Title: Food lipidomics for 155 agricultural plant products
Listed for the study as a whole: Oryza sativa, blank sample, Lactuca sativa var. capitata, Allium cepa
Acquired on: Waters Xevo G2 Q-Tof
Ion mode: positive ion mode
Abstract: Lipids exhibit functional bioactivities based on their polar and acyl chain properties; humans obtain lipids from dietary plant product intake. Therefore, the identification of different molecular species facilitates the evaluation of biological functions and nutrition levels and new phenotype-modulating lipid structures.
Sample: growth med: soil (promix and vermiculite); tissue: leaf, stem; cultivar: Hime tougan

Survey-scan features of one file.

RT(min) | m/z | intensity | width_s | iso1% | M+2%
9.73 | 756.5621 | 4.3e2 | 6 | - | -
9.73 | 671.6640 | 3.4e2 | 4 | - | -
9.74 | 1109.7377 | 9.9e2 | 3 | - | -
9.74 | 1136.9617 | 8.0e2 | 8 | - | -
9.74 | 151.1212 | 6.5e2 | 6 | - | -
9.74 | 1034.8791 | 5.2e2 | 7 | - | -
9.74 | 949.6880 | 4.5e2 | 5 | - | -
9.74 | 947.6758 | 4.2e2 | 4 | - | -
9.74 | 780.5592 | 4.0e2 | 5 | - | -
9.74 | 749.6204 | 3.8e2 | 4 | - | -
9.75 | 1048.9033 | 1.6e3 | 8 | - | -
9.75 | 1064.9431 | 1.0e3 | 7 | - | -
9.75 | 880.8376 | 6.4e2 | 4 | - | -
9.75 | 1090.8964 | 4.0e2 | 5 | - | -
9.75 | 780.5421 | 3.7e2 | 5 | - | -
9.75 | 1459.9340 | 3.2e2 | 5 | - | -
9.76 | 1111.7487 | 1.1e3 | 9 | - | -
9.76 | 1026.8321 | 6.6e2 | 6 | - | -
9.76 | 171.1434 | 4.0e2 | 4 | - | -
9.76 | 695.4562 | 3.5e2 | 6 | - | -
9.77 | 747.6043 | 1.7e3 | 9 | - | -
9.77 | 900.8283 | 8.8e2 | 3 | - | -
9.77 | 1046.8859 | 8.1e2 | 8 | 65 | -
9.77 | 899.8290 | 7.2e2 | 4 | - | -
9.77 | 301.2198 | 4.7e2 | 9 | - | -
9.77 | 1035.9021 | 4.2e2 | 5 | 47 | -
9.77 | 1024.8701 | 4.0e2 | 5 | - | -
9.77 | 949.6720 | 3.6e2 | 4 | - | -
9.77 | 908.5216 | 3.3e2 | 8 | - | -
9.78 | 1111.7386 | 1.1e3 | 6 | 71 | 35
9.78 | 1049.9111 | 9.5e2 | 7 | - | -
9.78 | 758.5598 | 5.1e2 | 5 | - | -
9.78 | 1150.9762 | 4.0e2 | 6 | - | -
9.80 | 871.5800 | 1.2e3 | 7 | - | -
9.80 | 1110.7510 | 9.0e2 | 7 | - | -
9.80 | 188.9582 | 8.1e2 | 12 | - | -
9.80 | 748.6158 | 6.7e2 | 8 | - | -
9.80 | 906.8502 | 6.2e2 | 3 | - | -
9.80 | 908.8377 | 5.8e2 | 5 | - | -
9.80 | 537.4460 | 5.0e2 | 5 | - | -
